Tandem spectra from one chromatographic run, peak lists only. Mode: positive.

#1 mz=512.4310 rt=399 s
mz_values = { 127.143, 133.085, 177.111, 221.138, 257.249, 258.249, 271.265, 283.175, 301.274, 302.275, 309.190, 320.754, 327.201, 328.205, 406.249, 407.336, 414.761, 451.370, 495.389, 496.393, 497.391, 509.402 };
intensity_values = { 5, 27, 24, 6, 12, 5, 5, 8, 17, 8, 9, 4, 33, 5, 4, 6, 11, 5, 100, 33, 8, 5 };

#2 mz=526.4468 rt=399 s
mz_values = { 113.133, 133.084, 134.092, 177.112, 183.212, 221.139, 222.133, 227.243, 239.153, 265.164, 271.264, 309.188, 315.289, 316.288, 327.201, 328.205, 421.351, 466.382, 509.404, 510.409, 511.413, 512.416 };
intensity_values = { 3, 16, 3, 18, 6, 8, 2, 2, 4, 4, 6, 3, 11, 3, 44, 5, 3, 2, 100, 26, 10, 2 };

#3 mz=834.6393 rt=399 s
mz_values = { 133.085, 177.111, 183.214, 265.160, 271.257, 283.174, 286.183, 309.191, 315.286, 353.213, 441.271, 584.246, 591.342, 635.383, 636.394, 737.506, 738.508, 762.554, 817.585, 818.593, 819.587, 832.487 };
intensity_values = { 40, 28, 13, 19, 31, 13, 13, 22, 22, 25, 29, 14, 14, 16, 18, 52, 21, 14, 100, 73, 31, 15 };

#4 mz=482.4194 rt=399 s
mz_values = { 127.150, 133.085, 141.113, 175.095, 177.111, 183.209, 195.119, 199.125, 221.140, 265.163, 271.262, 272.265, 283.174, 284.175, 315.288, 377.326, 384.232, 421.361, 422.354, 450.790, 465.379, 466.381 };
intensity_values = { 2, 16, 4, 3, 13, 4, 2, 2, 5, 6, 7, 3, 37, 3, 4, 3, 2, 4, 2, 2, 100, 32 };

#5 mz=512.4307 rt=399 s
mz_values = { 133.087, 134.091, 145.017, 177.112, 199.125, 221.135, 222.142, 257.246, 283.176, 309.189, 327.201, 328.210, 407.326, 414.759, 415.260, 475.370, 495.390, 496.397, 497.393, 505.857, 509.408, 510.413 };
intensity_values = { 34, 8, 8, 28, 14, 7, 8, 19, 10, 6, 34, 10, 9, 13, 8, 7, 100, 27, 12, 13, 12, 14 };

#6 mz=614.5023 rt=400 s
mz_values = { 103.072, 118.091, 133.088, 161.119, 177.112, 184.216, 221.137, 266.170, 271.264, 309.189, 315.287, 327.200, 337.103, 349.215, 371.228, 415.253, 416.256, 509.403, 597.457, 598.462, 599.462, 612.468 };
intensity_values = { 3, 4, 14, 3, 14, 5, 10, 5, 4, 6, 6, 4, 8, 3, 6, 19, 11, 4, 100, 30, 8, 4 };

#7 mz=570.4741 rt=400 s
mz_values = { 127.153, 133.086, 134.089, 161.116, 177.113, 183.210, 219.124, 221.139, 265.165, 271.265, 283.174, 309.192, 315.289, 327.200, 353.219, 371.227, 372.232, 509.412, 553.429, 554.431, 555.438, 568.424 };
intensity_values = { 5, 24, 5, 5, 17, 12, 5, 18, 8, 7, 6, 7, 13, 6, 5, 53, 11, 9, 100, 44, 15, 5 };

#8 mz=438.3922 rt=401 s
mz_values = { 95.074, 113.131, 133.086, 177.113, 178.119, 183.209, 184.212, 195.121, 221.136, 239.149, 240.150, 241.145, 271.262, 279.217, 294.115, 295.675, 315.284, 340.211, 419.337, 421.351, 422.356, 423.357 };
intensity_values = { 3, 6, 27, 11, 3, 5, 3, 3, 7, 65, 8, 3, 5, 3, 3, 3, 5, 4, 3, 100, 25, 4 };

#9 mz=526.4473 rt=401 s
mz_values = { 117.069, 117.088, 133.086, 177.111, 183.210, 195.122, 221.141, 222.139, 243.150, 265.161, 268.216, 271.264, 272.270, 283.170, 315.286, 316.286, 327.202, 328.203, 421.348, 509.405, 510.407, 511.408 };
intensity_values = { 3, 3, 24, 20, 8, 2, 9, 2, 3, 8, 2, 7, 3, 2, 8, 2, 37, 9, 4, 100, 26, 6 };

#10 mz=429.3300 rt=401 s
mz_values = { 102.071, 111.116, 133.086, 144.078, 147.076, 151.098, 166.091, 177.111, 188.109, 200.127, 221.135, 232.124, 265.163, 275.150, 307.170, 309.187, 318.196, 329.192, 329.696, 330.190, 368.213, 386.055 };
intensity_values = { 28, 46, 100, 51, 26, 34, 50, 94, 26, 29, 52, 27, 27, 26, 29, 31, 33, 27, 59, 29, 27, 27 };

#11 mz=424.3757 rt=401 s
mz_values = { 133.085, 138.098, 146.087, 151.095, 155.106, 169.101, 177.113, 183.217, 195.121, 199.132, 221.137, 235.149, 239.150, 240.155, 257.244, 290.237, 301.281, 362.678, 387.267, 407.335, 408.342, 413.714 };
intensity_values = { 42, 8, 8, 14, 8, 8, 15, 8, 11, 9, 22, 11, 37, 11, 14, 8, 14, 9, 9, 100, 27, 8 };

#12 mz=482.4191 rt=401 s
mz_values = { 111.118, 113.132, 133.086, 151.096, 177.113, 183.209, 195.122, 221.138, 227.235, 239.145, 265.165, 271.262, 272.264, 283.175, 284.179, 315.286, 450.281, 450.784, 463.378, 465.379, 466.383, 467.384 };
intensity_values = { 3, 4, 23, 2, 13, 4, 3, 11, 5, 4, 5, 5, 4, 70, 11, 3, 2, 2, 2, 100, 33, 8 };

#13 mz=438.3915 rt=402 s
mz_values = { 113.131, 116.959, 126.919, 133.087, 159.125, 177.112, 183.206, 195.125, 221.142, 227.241, 239.149, 239.185, 240.153, 271.261, 316.300, 340.209, 340.707, 419.341, 421.353, 422.353, 423.350, 427.143 };
intensity_values = { 3, 3, 3, 16, 3, 16, 5, 4, 7, 3, 74, 3, 13, 5, 3, 3, 3, 5, 100, 31, 4, 3 };

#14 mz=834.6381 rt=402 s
mz_values = { 133.085, 134.092, 177.113, 182.100, 205.101, 265.157, 309.194, 353.223, 485.283, 505.290, 574.935, 615.292, 639.632, 656.630, 665.998, 707.634, 817.590, 818.595, 819.475, 828.968, 831.491, 832.458 };
intensity_values = { 26, 14, 23, 14, 14, 22, 33, 21, 20, 16, 16, 16, 19, 15, 16, 16, 100, 15, 15, 15, 17, 15 };

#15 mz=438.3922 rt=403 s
mz_values = { 112.120, 133.086, 135.107, 151.095, 163.069, 177.110, 183.212, 190.117, 221.139, 227.234, 239.148, 240.150, 241.158, 244.162, 257.175, 315.292, 340.208, 415.248, 421.351, 422.353, 423.354, 435.285 };
intensity_values = { 3, 25, 3, 6, 3, 17, 4, 3, 4, 3, 75, 8, 6, 3, 4, 8, 3, 4, 100, 31, 5, 3 };

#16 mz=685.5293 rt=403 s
mz_values = { 117.090, 133.085, 161.120, 177.112, 183.213, 219.124, 221.139, 227.234, 265.168, 271.264, 309.190, 315.291, 325.186, 353.218, 415.251, 466.369, 503.304, 504.302, 553.419, 554.431, 597.446, 641.474 };
intensity_values = { 25, 94, 37, 100, 35, 21, 59, 24, 53, 61, 31, 35, 26, 61, 23, 18, 64, 29, 23, 20, 23, 19 };

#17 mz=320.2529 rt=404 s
mz_values = { 85.962, 113.030, 144.888, 145.086, 146.089, 159.143, 173.079, 201.149, 202.150, 210.065, 219.156, 221.164, 227.100, 229.148, 238.091, 247.151, 284.161, 296.193, 303.220, 305.252, 318.204, 318.705 };
intensity_values = { 2, 2, 2, 100, 14, 3, 5, 45, 9, 4, 3, 2, 4, 4, 5, 3, 2, 2, 9, 2, 12, 10 };

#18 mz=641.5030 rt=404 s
mz_values = { 133.085, 134.089, 177.112, 221.138, 265.166, 271.261, 283.177, 310.195, 315.289, 316.292, 325.199, 326.202, 337.104, 338.114, 341.174, 353.222, 359.321, 415.253, 459.280, 460.281, 463.395, 623.433 };
intensity_values = { 37, 9, 51, 25, 12, 17, 8, 9, 17, 14, 100, 13, 91, 40, 17, 12, 9, 14, 45, 17, 8, 10 };

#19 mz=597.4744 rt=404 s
mz_values = { 117.090, 131.069, 133.086, 175.101, 177.113, 178.115, 183.210, 221.138, 222.139, 265.165, 267.176, 271.264, 272.270, 283.175, 309.191, 315.287, 325.198, 327.201, 371.225, 415.254, 416.257, 509.401 };
intensity_values = { 47, 19, 100, 20, 85, 20, 21, 68, 24, 28, 18, 50, 20, 26, 26, 45, 21, 26, 18, 95, 31, 19 };

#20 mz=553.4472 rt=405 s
mz_values = { 117.090, 127.149, 131.069, 133.086, 161.118, 177.112, 183.212, 221.139, 239.151, 265.163, 271.262, 283.175, 309.187, 315.297, 327.202, 353.210, 371.227, 372.230, 373.235, 377.327, 465.386, 509.400 };
intensity_values = { 12, 8, 8, 61, 11, 55, 12, 10, 9, 20, 25, 28, 7, 22, 8, 6, 100, 15, 9, 8, 11, 7 };

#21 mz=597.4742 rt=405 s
mz_values = { 131.073, 133.086, 177.113, 183.211, 217.196, 221.139, 227.239, 263.153, 265.167, 266.164, 271.262, 306.123, 309.188, 311.258, 315.286, 316.297, 359.311, 399.242, 415.253, 416.260, 509.403, 553.436 };
intensity_values = { 12, 100, 85, 29, 12, 25, 20, 11, 31, 10, 26, 17, 35, 10, 43, 11, 11, 14, 87, 26, 11, 12 };

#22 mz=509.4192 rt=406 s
mz_values = { 117.091, 125.133, 127.147, 133.086, 134.087, 175.093, 177.112, 178.114, 183.209, 195.122, 221.140, 227.234, 239.146, 265.164, 271.263, 283.177, 309.192, 315.288, 327.202, 328.203, 333.304, 465.372 };
intensity_values = { 11, 12, 11, 99, 6, 10, 55, 9, 23, 7, 12, 7, 11, 10, 15, 9, 11, 23, 100, 20, 7, 7 };

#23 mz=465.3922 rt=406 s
mz_values = { 127.144, 131.065, 133.085, 134.091, 142.166, 151.096, 177.112, 178.116, 183.209, 199.121, 221.140, 239.149, 271.265, 283.174, 284.177, 303.675, 306.185, 315.286, 348.755, 377.330, 463.305, 463.349 };
intensity_values = { 7, 4, 34, 5, 4, 4, 25, 4, 13, 4, 17, 5, 8, 100, 14, 4, 4, 5, 4, 4, 4, 4 };

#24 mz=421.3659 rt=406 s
mz_values = { 102.066, 107.085, 111.115, 113.133, 133.087, 134.091, 141.058, 144.085, 151.095, 177.113, 183.206, 190.109, 195.120, 221.137, 239.150, 240.153, 241.153, 269.145, 271.268, 274.175, 374.324, 377.323 };
intensity_values = { 5, 5, 9, 5, 41, 8, 5, 6, 8, 12, 11, 6, 18, 6, 100, 31, 8, 6, 7, 5, 5, 6 };

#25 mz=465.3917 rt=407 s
mz_values = { 89.056, 111.118, 125.138, 127.148, 133.086, 134.090, 177.113, 178.114, 183.210, 195.121, 221.139, 222.141, 227.236, 239.149, 265.161, 271.261, 283.175, 284.178, 285.176, 315.280, 421.357, 463.300 };
intensity_values = { 4, 4, 3, 4, 66, 5, 52, 4, 5, 4, 8, 5, 4, 6, 9, 11, 100, 21, 4, 5, 6, 4 };

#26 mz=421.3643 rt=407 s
mz_values = { 89.061, 113.132, 133.086, 134.089, 142.167, 151.094, 155.101, 163.149, 168.112, 171.142, 177.113, 183.209, 221.134, 227.235, 239.149, 240.152, 252.171, 271.263, 273.165, 315.290, 381.226, 403.330 };
intensity_values = { 5, 6, 34, 5, 5, 8, 5, 4, 4, 4, 14, 6, 7, 7, 100, 14, 4, 5, 4, 6, 4, 6 };

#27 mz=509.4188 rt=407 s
mz_values = { 99.122, 113.132, 133.086, 177.111, 178.117, 179.115, 183.214, 195.124, 218.120, 221.141, 222.143, 227.238, 283.172, 292.117, 309.193, 310.192, 315.288, 316.295, 327.201, 328.206, 451.497, 465.381 };
intensity_values = { 5, 14, 35, 55, 7, 5, 9, 5, 5, 12, 9, 6, 18, 5, 5, 5, 11, 7, 100, 20, 5, 7 };

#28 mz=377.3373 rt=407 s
mz_values = { 91.058, 107.073, 108.846, 113.132, 129.063, 133.087, 151.097, 171.124, 177.111, 183.207, 185.060, 195.123, 196.126, 197.131, 219.184, 239.099, 241.136, 262.141, 271.264, 333.315, 353.191, 355.677 };
intensity_values = { 4, 5, 4, 4, 5, 28, 13, 4, 18, 6, 3, 100, 9, 4, 4, 3, 3, 4, 4, 3, 4, 4 };

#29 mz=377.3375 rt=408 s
mz_values = { 107.071, 113.132, 126.094, 127.153, 133.087, 135.088, 144.082, 151.095, 177.110, 193.192, 194.959, 195.062, 195.122, 196.125, 203.029, 203.179, 216.066, 249.114, 270.111, 333.217, 349.189, 350.152 };
intensity_values = { 7, 7, 4, 7, 55, 4, 4, 7, 15, 4, 4, 7, 100, 12, 5, 4, 5, 4, 5, 5, 4, 5 };

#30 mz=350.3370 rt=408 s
mz_values = { 93.070, 107.073, 113.132, 125.129, 127.147, 133.085, 145.019, 149.060, 151.068, 151.096, 151.146, 152.099, 163.074, 183.214, 197.008, 204.138, 230.142, 232.143, 233.153, 276.194, 333.299, 334.303 };
intensity_values = { 2, 3, 4, 3, 5, 22, 3, 2, 3, 100, 2, 7, 3, 3, 3, 3, 3, 3, 3, 2, 30, 13 };

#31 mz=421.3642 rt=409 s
mz_values = { 127.149, 133.086, 134.089, 151.094, 155.990, 160.868, 177.112, 183.212, 195.120, 217.031, 228.249, 239.149, 240.154, 241.156, 259.152, 294.128, 296.151, 312.137, 313.204, 329.160, 340.132, 377.324 };
intensity_values = { 7, 45, 4, 8, 6, 4, 25, 9, 8, 6, 5, 100, 9, 6, 6, 9, 4, 8, 4, 5, 5, 6 };

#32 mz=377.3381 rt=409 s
mz_values = { 107.070, 111.118, 125.142, 126.984, 131.029, 133.085, 134.090, 135.091, 141.159, 151.095, 177.110, 183.211, 195.123, 196.126, 197.125, 204.178, 227.242, 229.079, 249.146, 271.273, 313.145, 315.150 };
intensity_values = { 3, 3, 3, 4, 3, 36, 3, 3, 4, 10, 6, 6, 100, 12, 3, 3, 3, 3, 3, 5, 4, 3 };

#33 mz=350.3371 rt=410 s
mz_values = { 89.061, 107.050, 107.071, 113.133, 123.982, 127.149, 133.086, 134.090, 137.062, 138.142, 141.162, 144.078, 151.096, 152.100, 153.101, 183.210, 217.143, 227.237, 257.178, 311.247, 333.298, 334.302 };
intensity_values = { 3, 3, 4, 6, 3, 4, 12, 3, 2, 3, 4, 2, 100, 13, 4, 4, 3, 3, 3, 3, 24, 5 };

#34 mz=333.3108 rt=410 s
mz_values = { 105.033, 107.073, 110.102, 133.087, 141.169, 149.009, 149.060, 150.062, 151.096, 163.110, 171.093, 189.052, 191.043, 194.200, 205.102, 267.932, 290.230, 292.059, 311.177, 331.086, 331.218 };
intensity_values = { 30, 5, 7, 38, 6, 6, 100, 15, 41, 7, 8, 7, 6, 6, 6, 7, 6, 6, 7, 6, 6 };

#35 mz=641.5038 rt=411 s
mz_values = { 107.007, 113.133, 131.070, 133.085, 161.114, 171.038, 177.112, 183.212, 221.136, 227.240, 253.129, 271.266, 309.192, 313.211, 315.290, 316.294, 325.201, 326.205, 327.202, 353.218, 403.337, 459.280 };
intensity_values = { 16, 22, 19, 96, 18, 19, 65, 34, 37, 21, 17, 27, 23, 16, 52, 21, 19, 21, 32, 36, 18, 100 };

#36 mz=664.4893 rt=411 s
mz_values = { 89.027, 151.978, 215.094, 281.019, 283.155, 289.103, 303.917, 321.240, 325.197, 332.151, 337.103, 364.229, 365.137, 459.300, 589.680, 631.646, 644.494, 660.510, 661.408, 661.520, 661.791, 662.510 };
intensity_values = { 41, 37, 36, 37, 42, 36, 41, 36, 67, 36, 56, 42, 100, 41, 41, 37, 75, 89, 63, 75, 41, 69 };

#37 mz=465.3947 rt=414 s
mz_values = { 109.103, 127.149, 131.075, 133.086, 151.096, 175.098, 177.112, 183.210, 195.124, 197.992, 221.137, 227.127, 228.135, 228.238, 239.155, 271.263, 283.174, 315.291, 403.349, 431.316, 463.222, 463.317 };
intensity_values = { 12, 13, 8, 54, 12, 8, 58, 24, 12, 8, 20, 8, 10, 8, 12, 11, 100, 14, 8, 9, 8, 10 };

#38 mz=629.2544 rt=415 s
mz_values = { 105.031, 105.068, 106.035, 125.098, 131.086, 155.090, 163.074, 206.035, 227.240, 261.112, 262.112, 263.114, 277.087, 319.221, 321.257, 322.024, 337.109, 339.116, 362.228, 369.236, 396.149, 507.198 };
intensity_values = { 54, 41, 41, 48, 46, 41, 37, 46, 50, 41, 69, 37, 43, 39, 39, 52, 100, 39, 50, 44, 43, 41 };

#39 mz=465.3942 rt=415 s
mz_values = { 116.081, 123.115, 128.954, 133.085, 134.090, 137.097, 158.123, 163.077, 177.112, 183.215, 184.225, 195.125, 196.033, 221.138, 236.160, 239.145, 283.174, 284.178, 312.142, 430.307, 457.728, 463.299 };
intensity_values = { 10, 10, 10, 52, 10, 10, 11, 11, 32, 19, 12, 18, 10, 12, 10, 14, 100, 20, 12, 11, 10, 15 };

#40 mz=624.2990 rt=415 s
mz_values = { 105.034, 129.076, 133.104, 144.830, 163.076, 164.079, 221.117, 229.152, 249.180, 257.242, 293.185, 295.183, 296.955, 312.269, 337.104, 338.115, 339.132, 340.123, 427.170, 449.298, 597.265, 621.436 };
intensity_values = { 46, 14, 10, 11, 100, 16, 43, 10, 10, 10, 11, 10, 11, 16, 29, 11, 11, 10, 13, 11, 11, 14 };

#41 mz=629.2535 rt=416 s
mz_values = { 104.881, 105.033, 121.096, 127.116, 137.095, 142.120, 143.105, 146.111, 147.118, 163.070, 175.137, 221.147, 261.115, 311.202, 311.259, 325.272, 337.100, 361.226, 428.365, 453.243, 626.335, 626.925 };
intensity_values = { 30, 48, 27, 43, 29, 30, 28, 32, 32, 49, 27, 29, 28, 27, 28, 41, 100, 29, 71, 32, 30, 28 };

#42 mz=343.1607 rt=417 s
mz_values = { 91.056, 105.033, 105.066, 106.037, 121.988, 137.139, 143.072, 162.874, 163.075, 164.079, 169.122, 185.033, 193.015, 199.171, 207.049, 223.170, 243.103, 247.241, 251.240, 301.143, 305.757, 340.732 };
intensity_values = { 6, 38, 6, 6, 6, 7, 6, 6, 100, 20, 6, 7, 6, 7, 7, 6, 6, 6, 7, 7, 8, 7 };

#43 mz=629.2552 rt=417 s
mz_values = { 99.086, 105.033, 106.042, 107.042, 177.111, 207.015, 256.242, 277.232, 295.193, 301.143, 311.252, 337.107, 366.132, 366.159, 372.149, 400.371, 406.690, 428.369, 439.375, 521.009, 597.946, 627.452 };
intensity_values = { 51, 100, 51, 51, 65, 51, 54, 54, 65, 51, 70, 51, 51, 51, 70, 56, 54, 56, 51, 54, 56, 60 };

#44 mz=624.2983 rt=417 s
mz_values = { 105.033, 105.070, 139.870, 146.867, 159.132, 163.075, 164.079, 221.116, 222.120, 243.150, 247.144, 255.230, 337.101, 338.114, 369.134, 417.315, 427.176, 427.356, 428.173, 446.364, 621.451, 622.436 };
intensity_values = { 20, 5, 5, 5, 5, 100, 11, 13, 5, 5, 5, 6, 6, 5, 14, 5, 7, 7, 7, 5, 6, 7 };

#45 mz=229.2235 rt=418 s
mz_values = { 102.892, 103.076, 109.102, 111.081, 117.091, 121.102, 123.122, 125.096, 131.105, 133.106, 136.123, 149.059, 149.131, 153.130, 156.104, 161.130, 168.148, 173.155, 183.088, 192.179, 201.180, 209.184 };
intensity_values = { 19, 100, 38, 17, 47, 46, 20, 19, 37, 18, 18, 34, 47, 19, 20, 19, 19, 26, 19, 33, 18, 19 };

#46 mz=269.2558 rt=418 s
mz_values = { 95.082, 97.101, 103.052, 103.076, 105.029, 107.087, 109.103, 121.107, 125.134, 132.110, 135.074, 167.139, 173.150, 188.178, 205.192, 209.190, 211.205, 223.212, 229.216, 230.219, 247.227, 267.160 };
intensity_values = { 5, 5, 5, 20, 5, 6, 8, 13, 6, 6, 6, 5, 11, 5, 5, 9, 23, 5, 100, 16, 16, 17 };

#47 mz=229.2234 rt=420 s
mz_values = { 99.080, 103.076, 105.035, 111.116, 114.972, 117.092, 118.094, 126.038, 139.111, 145.124, 145.926, 149.058, 149.132, 167.142, 173.160, 181.952, 186.956, 192.110, 192.179, 195.098, 205.137, 205.176 };
intensity_values = { 26, 100, 41, 23, 25, 59, 25, 25, 35, 24, 25, 83, 55, 40, 31, 24, 28, 23, 24, 24, 24, 23 };

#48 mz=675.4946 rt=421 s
mz_values = { 123.078, 124.077, 175.106, 198.137, 251.849, 323.164, 337.103, 338.104, 343.141, 365.137, 366.135, 409.341, 485.281, 514.359, 542.273, 617.685, 640.251, 644.963, 657.986, 673.399, 673.461, 673.536 };
intensity_values = { 6, 5, 5, 5, 5, 5, 60, 8, 6, 100, 13, 5, 5, 5, 5, 5, 5, 6, 5, 6, 7, 6 };

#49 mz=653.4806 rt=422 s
mz_values = { 111.072, 133.083, 159.102, 163.078, 166.092, 177.115, 190.148, 278.933, 311.198, 311.264, 337.104, 338.108, 339.104, 351.896, 355.271, 365.137, 366.142, 481.272, 626.484, 644.941, 645.953, 651.913 };
intensity_values = { 4, 5, 3, 3, 3, 5, 3, 3, 3, 3, 100, 22, 6, 3, 4, 15, 4, 3, 3, 4, 3, 3 };

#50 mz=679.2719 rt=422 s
mz_values = { 90.058, 111.085, 123.120, 167.018, 243.153, 251.814, 335.187, 337.103, 338.109, 339.716, 365.136, 366.135, 367.143, 389.191, 437.233, 558.351, 625.395, 652.880, 669.934, 677.347, 677.406, 677.473 };
intensity_values = { 4, 4, 4, 5, 5, 5, 6, 65, 13, 4, 100, 38, 6, 5, 5, 6, 5, 4, 5, 4, 6, 5 };

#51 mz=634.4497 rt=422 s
mz_values = { 101.061, 111.072, 125.084, 125.100, 133.086, 156.101, 159.100, 177.116, 317.183, 329.299, 337.105, 338.117, 487.592, 622.935, 623.442, 623.945, 625.922, 630.972, 631.451, 631.951, 632.016, 632.446 };
intensity_values = { 9, 8, 9, 10, 18, 9, 9, 12, 14, 12, 41, 13, 9, 26, 10, 10, 14, 9, 100, 88, 9, 45 };

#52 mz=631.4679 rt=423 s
mz_values = { 149.041, 177.111, 189.017, 237.068, 261.110, 287.094, 315.697, 325.204, 331.328, 337.110, 365.140, 367.160, 369.695, 409.128, 410.133, 430.387, 507.195, 508.200, 547.001, 600.925, 629.236, 629.388 };
intensity_values = { 3, 5, 5, 3, 28, 4, 3, 3, 3, 8, 4, 3, 3, 21, 8, 3, 8, 11, 3, 3, 100, 6 };

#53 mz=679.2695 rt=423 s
mz_values = { 145.015, 147.108, 160.989, 250.176, 283.103, 289.269, 289.908, 335.675, 337.105, 338.105, 339.105, 348.064, 365.136, 366.140, 367.140, 383.302, 460.267, 557.402, 674.130, 676.988, 677.352, 677.454 };
intensity_values = { 3, 3, 4, 3, 4, 3, 3, 4, 54, 10, 8, 4, 100, 22, 11, 3, 4, 6, 4, 4, 22, 7 };

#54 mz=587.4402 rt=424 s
mz_values = { 133.085, 144.075, 177.112, 197.231, 204.991, 221.140, 261.107, 329.308, 333.195, 337.104, 342.684, 371.252, 377.219, 434.684, 456.330, 535.869, 543.342, 578.910, 579.414, 581.382, 581.879, 585.053 };
intensity_values = { 62, 16, 34, 17, 17, 23, 30, 20, 21, 24, 20, 19, 25, 17, 19, 18, 18, 100, 44, 36, 28, 19 };

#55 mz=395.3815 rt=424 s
mz_values = { 107.081, 109.100, 123.117, 125.134, 133.087, 144.097, 145.104, 151.093, 173.065, 173.127, 175.079, 177.111, 178.865, 195.123, 196.124, 197.131, 209.220, 227.177, 289.282, 341.176, 377.327, 378.333 };
intensity_values = { 19, 12, 12, 9, 32, 9, 17, 15, 11, 10, 10, 10, 10, 100, 16, 10, 13, 11, 12, 11, 41, 38 };

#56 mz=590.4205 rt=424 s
mz_values = { 133.086, 177.111, 265.175, 283.177, 287.183, 337.101, 365.133, 377.209, 480.788, 483.285, 494.792, 578.910, 579.414, 579.756, 579.918, 581.912, 582.385, 582.896, 587.422, 587.923, 588.423, 588.920 };
intensity_values = { 11, 10, 10, 11, 15, 12, 10, 11, 10, 9, 8, 23, 11, 8, 19, 12, 10, 9, 97, 100, 83, 15 };

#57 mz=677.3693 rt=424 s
mz_values = { 102.069, 147.098, 149.057, 163.077, 178.113, 199.093, 209.151, 245.163, 288.149, 317.250, 337.105, 338.110, 351.019, 365.135, 366.136, 426.272, 557.402, 558.405, 575.412, 597.465, 627.445, 675.465 };
intensity_values = { 6, 4, 7, 11, 4, 5, 5, 5, 5, 5, 68, 16, 5, 100, 26, 5, 11, 10, 9, 5, 5, 5 };

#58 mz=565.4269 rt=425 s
mz_values = { 102.066, 124.081, 133.087, 135.123, 146.097, 177.111, 233.083, 235.811, 294.681, 330.233, 331.162, 365.133, 377.210, 450.280, 458.786, 556.898, 557.394, 558.403, 559.376, 559.882, 560.378, 562.389 };
intensity_values = { 19, 11, 44, 12, 22, 28, 12, 14, 12, 12, 12, 16, 12, 16, 17, 100, 73, 17, 45, 23, 14, 14 };

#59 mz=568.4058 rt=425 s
mz_values = { 133.087, 139.116, 144.070, 177.114, 232.128, 350.279, 371.229, 377.311, 379.365, 436.780, 469.752, 556.896, 557.398, 557.899, 558.900, 559.375, 559.875, 560.381, 565.147, 565.410, 565.911, 566.411 };
intensity_values = { 18, 5, 5, 6, 5, 5, 7, 5, 6, 6, 5, 28, 26, 17, 5, 17, 18, 5, 5, 80, 100, 51 };

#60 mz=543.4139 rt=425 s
mz_values = { 111.074, 123.080, 133.087, 146.089, 177.111, 221.142, 261.113, 285.280, 345.143, 352.754, 371.790, 377.213, 378.227, 437.272, 498.485, 533.763, 534.884, 535.383, 535.890, 537.359, 537.859, 538.368 };
intensity_values = { 8, 11, 27, 7, 15, 11, 8, 10, 7, 8, 7, 10, 8, 11, 10, 8, 78, 100, 27, 25, 16, 12 };

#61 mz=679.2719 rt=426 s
mz_values = { 124.081, 194.039, 199.110, 205.110, 217.935, 241.191, 285.232, 337.105, 338.107, 364.996, 365.135, 366.139, 366.216, 367.143, 377.265, 384.225, 545.834, 556.843, 557.416, 677.353, 677.431, 677.479 };
intensity_values = { 5, 4, 4, 4, 5, 4, 4, 50, 15, 5, 100, 29, 4, 5, 4, 4, 4, 5, 4, 17, 6, 8 };

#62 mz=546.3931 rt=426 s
mz_values = { 133.086, 177.110, 191.001, 195.121, 199.131, 221.136, 337.107, 377.224, 419.218, 436.778, 439.754, 523.269, 534.884, 535.379, 535.892, 537.361, 537.861, 538.372, 543.396, 543.755, 543.897, 544.402 };
intensity_values = { 10, 10, 6, 6, 11, 8, 10, 9, 6, 14, 8, 7, 28, 28, 16, 23, 20, 8, 72, 6, 100, 66 };

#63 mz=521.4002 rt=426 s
mz_values = { 110.842, 133.086, 144.073, 188.101, 230.155, 333.189, 377.216, 406.745, 414.765, 427.323, 481.266, 499.488, 504.358, 507.367, 509.317, 512.870, 513.372, 513.872, 514.372, 515.347, 515.853, 516.350 };
intensity_values = { 6, 23, 7, 11, 7, 14, 13, 9, 17, 7, 7, 7, 7, 7, 7, 100, 53, 17, 7, 32, 24, 7 };

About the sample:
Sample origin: Homo sapiens
Instrument: maXis
Study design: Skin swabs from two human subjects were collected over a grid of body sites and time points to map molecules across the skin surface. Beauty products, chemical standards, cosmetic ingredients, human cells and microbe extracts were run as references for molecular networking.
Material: skin swab
Title: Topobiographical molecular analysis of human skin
